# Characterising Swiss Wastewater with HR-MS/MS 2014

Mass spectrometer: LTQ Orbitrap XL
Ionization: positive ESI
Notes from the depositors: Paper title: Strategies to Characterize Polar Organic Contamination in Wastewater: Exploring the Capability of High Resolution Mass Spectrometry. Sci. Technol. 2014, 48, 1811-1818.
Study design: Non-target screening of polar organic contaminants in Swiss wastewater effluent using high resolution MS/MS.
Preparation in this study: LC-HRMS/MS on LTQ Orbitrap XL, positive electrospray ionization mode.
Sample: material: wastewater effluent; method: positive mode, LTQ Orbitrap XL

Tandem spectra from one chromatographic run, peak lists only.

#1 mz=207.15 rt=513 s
105.019 9.1
132.887 13.6
146.985 15.4
149.012 13.0
150.984 7.7
160.911 18.6
165.032 13.2
178.921 9.8
188.925 100.0
190.132 13.3

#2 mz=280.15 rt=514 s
189.975 8.1
220.028 17.0
221.913 41.4
233.845 27.4
238.140 10.8
244.952 22.2
247.949 39.8
252.023 11.8
262.014 100.0
262.867 43.7

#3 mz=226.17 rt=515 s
141.907 3.0
169.913 21.6
179.991 7.6
184.068 19.6
198.074 2.7
207.804 100.0
208.955 4.8

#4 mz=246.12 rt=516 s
160.899 20.6
177.951 2.8
190.174 23.3
200.027 4.1
201.992 2.8
203.989 25.0
213.975 15.9
218.075 6.7
227.995 100.0
229.029 3.9

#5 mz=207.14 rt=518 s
104.965 11.4
132.904 18.3
146.970 10.8
149.034 8.4
150.915 11.3
160.889 21.9
164.980 12.9
178.960 10.1
189.022 100.0
189.979 11.2

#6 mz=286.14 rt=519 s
162.943 10.3
163.954 10.0
186.196 33.5
222.039 33.5
226.116 12.4
240.123 22.2
250.875 9.6
258.160 13.6
267.975 100.0
268.964 11.5

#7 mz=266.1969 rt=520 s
106.906 11.8
116.034 8.9
222.079 10.2
225.939 23.0
232.985 40.6
235.961 17.4
240.113 11.2
250.055 100.0
250.907 95.2
253.109 9.7

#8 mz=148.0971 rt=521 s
91.114 7.0
104.888 66.7
107.908 18.7
116.945 23.2
118.014 18.6
122.039 15.1
123.020 16.1
131.898 100.0
132.863 99.4
141.057 17.4

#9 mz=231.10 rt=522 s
154.894 10.4
171.061 13.4
174.959 10.3
185.067 15.0
187.070 10.3
188.030 18.4
188.960 32.7
203.099 35.9
212.960 84.9
213.916 100.0

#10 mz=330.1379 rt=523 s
257.115 6.0
271.076 8.9
285.040 25.4
287.087 14.2
295.103 20.4
295.916 29.8
298.982 9.7
303.187 8.3
313.005 100.0
313.833 57.7

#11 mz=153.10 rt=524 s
83.931 21.8
92.980 18.5
94.902 23.5
96.980 20.9
106.936 28.9
111.042 37.2
120.959 15.2
124.876 42.9
134.953 100.0
136.066 19.3

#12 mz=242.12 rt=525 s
157.993 15.4
185.899 71.1
194.054 9.4
197.036 5.2
198.001 45.1
199.973 100.0
213.981 36.8
223.940 35.1
225.212 6.8
227.071 13.1

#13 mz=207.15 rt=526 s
132.928 23.0
147.028 11.9
151.029 13.4
160.917 38.3
164.971 53.3
174.904 9.4
178.953 19.9
188.923 100.0
190.090 20.4
191.867 11.1

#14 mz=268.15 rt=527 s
208.940 3.3
210.086 3.2
222.045 10.2
223.962 5.3
226.046 8.4
232.076 3.3
233.030 15.7
236.072 6.9
249.955 36.8
250.955 100.0

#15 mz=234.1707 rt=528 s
146.948 9.4
160.999 12.7
175.040 34.4
178.985 40.5
188.980 28.5
190.967 10.3
199.054 11.5
207.053 16.9
216.987 100.0
219.831 16.2

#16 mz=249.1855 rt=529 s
120.915 13.2
132.950 13.2
151.020 14.0
164.913 20.3
189.066 28.5
190.963 20.9
202.979 22.9
205.021 35.4
207.011 25.0
230.984 100.0

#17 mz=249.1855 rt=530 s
85.065 13.8
99.080 16.8
107.085 23.0
121.101 44.9
123.080 15.7
123.117 16.5
133.101 15.7
147.117 20.8
151.112 26.8
165.127 100.0

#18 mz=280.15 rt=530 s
195.942 10.9
220.037 11.9
222.090 17.2
234.107 15.5
235.937 12.1
244.846 11.8
247.869 70.3
252.046 12.0
262.003 100.0
262.908 63.2

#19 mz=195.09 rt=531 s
106.888 17.8
134.973 28.5
138.045 77.8
138.939 39.5
149.069 50.0
150.966 16.5
152.947 41.4
162.862 24.7
167.066 81.9
176.996 100.0

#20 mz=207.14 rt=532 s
118.932 8.9
132.886 13.4
146.940 22.6
148.986 9.4
150.914 9.5
160.950 39.2
164.913 100.0
178.961 28.2
189.012 58.7
190.021 10.4

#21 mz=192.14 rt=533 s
98.020 2.4
115.958 3.7
118.878 24.2
155.967 12.8
159.859 2.6
173.973 100.0
174.923 4.3

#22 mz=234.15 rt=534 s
147.965 11.2
159.971 19.2
163.934 26.7
188.031 23.8
191.097 18.5
191.961 10.3
201.971 12.3
206.025 30.8
216.020 100.0
217.013 63.4

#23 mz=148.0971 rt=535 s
72.017 7.8
73.877 8.6
76.004 7.0
78.993 13.0
106.991 20.9
108.062 22.2
117.053 14.3
122.001 26.4
132.022 69.9
132.978 100.0

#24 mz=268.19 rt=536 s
196.043 5.4
207.950 8.2
209.147 3.6
222.063 8.3
226.047 17.4
233.019 22.9
236.089 12.7
240.195 3.2
249.979 60.5
250.926 100.0

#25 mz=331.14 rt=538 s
267.079 8.2
271.034 8.6
285.113 18.2
287.077 8.6
295.000 10.7
295.863 26.3
299.056 15.2
303.154 8.7
313.043 100.0
313.835 31.6

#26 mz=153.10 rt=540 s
68.991 32.3
80.872 23.5
84.878 29.0
92.969 51.0
95.000 47.2
107.006 49.8
108.995 50.7
111.032 34.1
124.933 50.1
134.919 100.0

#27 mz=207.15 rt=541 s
71.914 32.5
132.981 19.7
144.974 10.6
147.017 16.2
150.953 17.5
160.910 59.5
164.903 100.0
178.917 22.4
189.043 72.4
192.010 8.9

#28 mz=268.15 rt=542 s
195.971 10.4
205.000 19.1
209.903 7.4
222.059 12.7
225.890 32.2
231.896 11.0
233.046 29.0
236.029 15.1
250.037 100.0
250.938 90.0

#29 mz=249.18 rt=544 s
173.028 13.1
174.938 25.8
189.123 18.6
192.923 12.3
203.044 62.5
205.057 21.0
206.978 27.8
212.962 13.4
221.001 13.8
230.974 100.0

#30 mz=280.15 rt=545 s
117.976 8.7
216.979 10.9
219.939 9.1
233.910 16.9
236.095 11.1
237.979 62.9
247.953 21.8
251.975 12.8
262.050 100.0
262.907 44.0

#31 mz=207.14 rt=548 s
71.973 24.2
132.965 27.0
146.880 18.8
149.001 13.2
150.971 20.9
160.990 55.3
164.847 64.3
178.976 34.0
188.967 100.0
192.074 10.8

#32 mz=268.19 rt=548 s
150.999 7.9
205.002 71.0
209.808 10.9
222.050 10.0
224.202 10.9
225.953 27.7
232.912 26.5
235.961 6.9
250.055 68.1
250.857 100.0

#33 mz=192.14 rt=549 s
115.903 3.3
118.880 10.8
149.937 10.2
155.983 14.3
159.972 3.5
173.975 100.0
174.921 3.7

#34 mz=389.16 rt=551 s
165.961 3.4
187.050 6.5
200.921 100.0
343.098 12.5
371.020 11.8

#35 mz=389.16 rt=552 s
66.077 2.5
86.969 2.2
201.047 38.0
214.847 2.2
234.189 2.1
237.223 2.6
351.347 2.3
357.892 2.2
379.047 2.3
389.164 100.0

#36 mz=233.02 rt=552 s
110.900 43.4
144.933 10.6
159.008 13.5
172.920 43.3
186.934 43.8
189.040 9.3
190.895 19.7
200.905 11.7
204.970 24.2
215.007 100.0

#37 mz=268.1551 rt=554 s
151.005 9.2
204.940 100.0
209.995 7.0
224.105 8.4
226.118 12.8
232.917 33.9
235.956 8.6
240.102 5.7
250.009 53.6
250.899 68.7

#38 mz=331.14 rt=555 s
271.051 11.7
285.115 33.4
287.088 10.9
289.041 12.1
294.978 10.0
295.917 14.1
299.031 17.3
302.978 11.6
313.058 100.0
313.973 16.9

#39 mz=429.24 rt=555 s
195.035 14.5
205.989 5.4
206.960 100.0
303.966 7.3
357.090 4.4
385.101 5.3
386.297 7.8
393.169 6.6
401.067 28.8
411.075 51.2

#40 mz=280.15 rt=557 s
216.955 8.0
219.922 21.7
234.099 15.8
237.014 8.8
237.929 100.0
245.053 18.3
247.834 25.0
251.986 8.5
261.990 73.0
262.916 36.5

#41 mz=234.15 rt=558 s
147.923 5.8
159.935 7.9
173.980 9.2
187.989 14.5
192.046 6.0
198.917 8.2
202.074 5.4
205.949 100.0
215.944 56.5
216.892 72.3

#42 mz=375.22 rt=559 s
51.918 13.9
65.954 14.7
153.982 17.3
233.825 16.9
285.215 17.4
311.162 30.1
329.173 24.7
339.160 71.2
357.170 100.0

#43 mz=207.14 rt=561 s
133.038 16.7
144.938 7.0
146.960 18.1
149.070 7.9
150.914 18.7
160.935 17.7
165.021 18.7
178.952 19.1
188.934 100.0
191.901 6.6

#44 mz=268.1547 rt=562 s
205.106 51.2
209.935 9.3
222.000 12.0
224.075 33.1
225.937 16.6
233.072 22.7
235.993 10.8
250.007 100.0
250.928 72.5
252.895 13.1

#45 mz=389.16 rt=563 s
165.901 3.4
187.079 4.3
200.903 100.0
343.048 2.8
353.036 3.4
371.097 14.7

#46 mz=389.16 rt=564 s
111.004 4.1
126.161 3.8
147.154 3.9
187.103 4.2
198.839 3.5
201.046 34.8
221.757 3.5
263.184 3.8
345.976 3.9
389.165 100.0

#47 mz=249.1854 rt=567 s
146.956 17.0
164.938 18.5
174.968 13.0
188.977 38.6
191.078 19.1
203.011 26.1
205.045 37.4
206.996 23.4
213.010 28.3
231.021 100.0

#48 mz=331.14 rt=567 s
267.076 6.4
271.144 7.4
273.123 13.6
284.985 23.3
295.084 12.9
295.956 18.6
298.923 6.8
303.124 7.0
312.995 100.0
313.935 42.2

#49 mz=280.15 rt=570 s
212.139 15.1
217.011 21.0
220.190 13.5
234.053 21.2
238.039 36.0
244.934 25.5
247.991 57.7
252.081 24.8
261.971 100.0
262.982 41.6

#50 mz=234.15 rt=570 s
148.044 3.6
174.024 4.0
176.035 2.5
188.043 9.4
192.029 5.8
199.001 6.6
201.864 3.9
206.039 100.0
216.032 40.9
216.860 56.4

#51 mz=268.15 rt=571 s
205.029 8.9
209.998 10.2
222.031 11.5
223.951 6.1
226.182 10.4
233.000 9.7
236.949 8.6
249.915 100.0
250.894 23.8
252.894 7.6

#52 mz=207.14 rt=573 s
71.924 7.4
119.027 6.0
132.922 10.0
146.977 9.9
151.025 11.9
161.058 15.7
161.953 4.7
164.858 12.5
178.917 14.2
188.925 100.0

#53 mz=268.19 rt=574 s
205.029 7.2
209.898 15.0
223.992 16.9
232.025 6.9
233.088 20.6
235.980 6.0
239.089 9.8
250.017 100.0
250.879 49.2
253.960 9.5

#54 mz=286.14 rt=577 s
169.935 100.0
221.934 8.4
223.970 3.7
226.113 8.1
240.165 8.3
242.060 84.0
250.907 5.6
258.015 7.6
267.974 43.1
268.857 9.2

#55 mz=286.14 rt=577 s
170.097 99.0
208.112 24.0
222.090 18.4
222.128 24.3
223.099 12.7
226.123 63.6
227.130 21.0
242.154 100.0
268.131 19.0
286.141 19.1

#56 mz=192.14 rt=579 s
107.939 7.8
115.869 4.2
118.870 10.5
146.017 3.2
155.992 12.6
163.913 2.1
173.991 100.0
174.941 6.9

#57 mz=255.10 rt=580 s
142.923 13.2
194.987 19.8
198.958 20.5
208.969 100.0
213.079 7.1
219.055 11.6
222.961 7.3
226.937 11.7
236.958 88.8
237.967 11.1

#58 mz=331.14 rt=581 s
267.073 7.0
270.858 4.0
273.141 5.2
285.004 26.5
295.058 3.8
296.219 4.1
298.934 3.8
303.102 4.7
312.993 100.0
313.982 39.8

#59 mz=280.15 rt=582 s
200.902 45.4
201.880 100.0
217.065 17.6
220.082 11.0
234.039 7.4
245.099 10.2
247.977 26.9
251.896 18.8
261.928 39.1
262.981 37.8

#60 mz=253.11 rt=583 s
137.028 8.2
146.975 4.7
170.954 8.5
196.956 15.3
206.959 62.5
217.012 10.7
220.939 5.6
224.971 6.4
234.985 100.0
235.923 11.2

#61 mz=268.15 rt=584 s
204.943 10.6
210.037 6.7
222.170 9.1
232.170 7.1
233.070 44.0
238.064 6.8
240.000 5.7
250.009 100.0
250.928 88.8
253.092 6.4

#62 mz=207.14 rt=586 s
132.879 12.8
144.932 12.4
146.982 21.8
150.967 38.6
158.898 38.9
160.962 20.4
164.923 38.0
175.042 12.2
179.101 25.9
188.995 100.0

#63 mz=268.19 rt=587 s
210.021 7.2
222.016 8.0
232.028 4.1
232.959 75.2
236.052 3.8
237.103 4.9
237.895 7.2
249.970 63.8
250.898 100.0
253.073 7.7

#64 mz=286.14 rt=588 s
158.007 7.8
169.918 100.0
207.999 5.4
226.040 10.1
228.181 10.6
239.976 8.1
241.937 83.4
254.092 7.7
267.925 57.4
269.159 15.2

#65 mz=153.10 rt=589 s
82.944 52.6
94.951 24.8
104.864 7.9
106.864 47.5
108.951 20.7
110.990 32.4
120.853 25.7
125.026 36.5
134.944 100.0
135.925 8.1

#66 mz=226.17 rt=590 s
141.974 5.4
165.817 7.9
169.910 54.1
180.022 14.0
183.043 6.8
184.049 69.2
193.952 7.7
198.067 10.2
207.869 100.0
208.986 27.7

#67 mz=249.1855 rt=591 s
119.085 17.3
133.101 29.9
147.117 30.3
161.096 100.0
173.133 13.3
175.112 23.1
189.128 14.7
189.164 34.6
191.143 28.2
231.175 59.6

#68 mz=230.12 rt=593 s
86.058 4.0
98.033 3.1
145.039 16.6
145.993 3.4
173.951 9.3
187.891 22.6
202.150 2.7
212.082 100.0
212.961 7.1

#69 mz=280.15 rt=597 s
120.844 17.3
177.969 15.0
196.106 17.4
200.958 34.5
201.957 60.0
236.988 80.5
245.050 27.0
247.953 100.0
262.029 54.8
262.912 76.5

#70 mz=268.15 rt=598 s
188.900 4.0
204.960 5.2
222.052 5.9
224.210 7.1
225.920 4.8
233.016 58.2
239.997 5.0
250.069 34.0
250.929 100.0
252.938 3.9

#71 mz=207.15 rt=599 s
71.979 10.8
132.979 17.9
147.015 14.7
149.111 10.0
150.898 28.9
159.064 24.7
161.019 30.0
164.912 33.0
178.956 38.1
188.955 100.0

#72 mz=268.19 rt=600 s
189.135 8.8
210.149 7.0
222.116 19.3
224.101 11.3
225.942 8.6
232.930 70.2
235.991 8.7
240.146 11.1
250.071 79.7
250.989 100.0

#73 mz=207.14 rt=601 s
71.907 20.7
133.053 13.0
147.023 17.7
150.994 28.9
158.990 23.4
160.935 26.3
165.082 36.9
179.046 26.4
188.961 100.0
191.957 13.3

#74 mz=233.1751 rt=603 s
146.999 6.1
160.999 6.2
163.018 3.6
174.953 7.3
178.948 100.0
188.925 17.0
191.096 3.8
192.966 25.2
207.048 5.8
216.939 22.5

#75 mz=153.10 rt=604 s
92.919 16.3
94.957 14.5
96.876 13.9
106.866 20.6
108.931 25.4
110.927 18.9
120.867 28.8
124.903 26.0
135.075 100.0
135.829 3.3

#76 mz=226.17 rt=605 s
99.978 11.7
100.896 13.9
141.902 11.0
169.994 42.9
180.027 7.8
180.982 7.1
184.054 42.1
198.047 13.5
207.907 100.0
208.935 13.8

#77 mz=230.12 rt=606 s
85.883 15.0
99.946 10.6
118.987 8.2
144.972 100.0
173.931 21.4
184.937 34.5
187.866 54.1
195.009 8.7
212.063 37.4
212.889 13.5

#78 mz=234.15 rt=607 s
148.046 7.1
159.985 11.4
173.957 18.0
177.909 100.0
188.083 24.5
191.951 11.6
198.935 8.3
206.116 26.0
215.949 43.3
216.958 91.6

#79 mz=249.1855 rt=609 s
166.954 10.3
170.966 2.7
173.025 2.1
189.008 14.8
191.005 8.0
192.932 5.3
202.993 4.0
207.038 4.0
213.037 3.1
231.041 100.0

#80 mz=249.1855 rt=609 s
119.085 27.1
121.101 27.6
133.101 76.9
147.117 48.5
161.096 100.0
161.133 84.6
171.103 29.0
175.112 33.3
189.164 60.4
231.174 62.6

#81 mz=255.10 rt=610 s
181.019 8.4
195.019 11.5
198.923 15.9
208.908 57.6
210.932 7.9
213.045 10.1
218.991 14.6
223.058 12.6
237.100 100.0
238.045 19.0

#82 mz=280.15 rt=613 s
171.103 6.2
172.107 17.3
192.140 2.2
247.074 10.4
248.078 100.0

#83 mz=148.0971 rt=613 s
56.971 13.8
87.947 11.2
90.957 10.8
105.085 23.6
107.008 45.1
107.988 18.9
117.886 88.9
121.912 47.2
131.989 100.0
132.918 48.3

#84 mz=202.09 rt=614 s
119.003 16.2
120.942 30.0
125.124 15.8
145.837 100.0
157.027 14.9
159.953 72.3
172.929 34.1
174.070 57.7
183.950 49.9
185.015 55.8

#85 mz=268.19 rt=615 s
208.025 4.7
208.973 6.7
212.014 7.0
222.034 9.2
224.030 4.8
232.920 56.4
235.980 9.6
239.967 5.6
250.039 100.0
250.962 95.2

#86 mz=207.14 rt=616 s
129.015 12.2
133.009 16.4
144.939 12.6
147.022 36.9
150.964 25.2
161.044 22.6
164.914 24.4
174.942 100.0
179.033 20.5
188.932 66.7

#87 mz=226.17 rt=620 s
99.893 5.7
100.986 5.1
147.872 100.0
166.968 2.8
169.946 10.4
180.001 5.5
180.941 54.9
183.944 6.9
198.032 3.9
207.972 77.1

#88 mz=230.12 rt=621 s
97.873 49.0
116.902 30.6
118.929 38.5
125.992 13.2
137.911 91.9
144.901 71.3
173.936 100.0
184.986 48.8
211.995 41.8
212.902 23.8

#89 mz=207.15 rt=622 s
129.063 16.3
132.985 28.2
146.978 30.0
150.930 23.9
160.934 42.1
165.091 38.3
174.916 83.5
179.048 34.1
188.942 100.0
191.974 12.0

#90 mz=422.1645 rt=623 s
219.979 6.0
341.136 5.2
360.045 27.8
363.248 8.8
377.141 10.9
378.996 9.2
387.155 22.5
405.062 100.0
405.960 63.2
414.273 17.2

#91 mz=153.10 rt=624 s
68.896 9.0
83.914 18.5
92.966 7.2
94.975 27.1
107.056 21.0
108.932 29.2
110.987 21.0
120.899 15.2
124.905 59.3
134.908 100.0

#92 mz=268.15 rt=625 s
191.069 17.0
208.066 14.9
212.144 17.5
222.110 9.2
226.052 11.5
233.038 28.9
235.993 16.8
240.143 16.1
250.088 100.0
251.023 42.7

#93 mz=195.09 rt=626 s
88.984 8.7
133.076 14.3
134.962 17.6
137.909 33.3
148.993 71.1
152.985 14.2
162.947 11.9
167.048 14.5
176.996 100.0
178.014 8.8

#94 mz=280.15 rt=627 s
216.938 20.0
220.048 14.9
233.946 9.9
237.948 4.7
245.052 10.7
246.814 7.2
247.967 100.0
252.123 4.6
262.041 31.4
262.851 34.5

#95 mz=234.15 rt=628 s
146.093 2.9
148.031 3.0
159.945 3.2
173.999 2.8
177.944 37.2
187.955 100.0
192.050 4.0
206.062 4.4
215.968 14.8
216.953 29.5

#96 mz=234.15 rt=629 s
79.046 2.3
107.075 2.4
156.088 4.9
157.096 15.2
158.073 8.5
158.104 9.4
173.091 42.2
178.080 6.8
188.115 100.0
219.104 2.5

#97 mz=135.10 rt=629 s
78.892 26.1
89.946 8.0
102.986 45.3
104.876 12.3
107.098 100.0
117.005 26.3
118.833 4.3

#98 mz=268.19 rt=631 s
115.951 10.4
208.830 6.7
221.991 14.5
223.940 11.7
225.980 8.8
233.083 39.4
236.116 7.9
240.029 11.0
249.888 76.0
251.028 100.0

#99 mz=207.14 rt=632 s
133.004 18.2
147.005 36.0
149.056 14.5
150.901 33.8
160.912 32.6
165.003 44.3
174.912 33.3
178.946 29.0
188.973 100.0
191.951 14.0

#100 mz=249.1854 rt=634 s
132.956 6.4
172.979 11.4
174.959 35.4
187.012 10.4
188.980 40.1
190.991 14.4
193.007 13.6
203.069 11.6
207.012 9.1
230.971 100.0
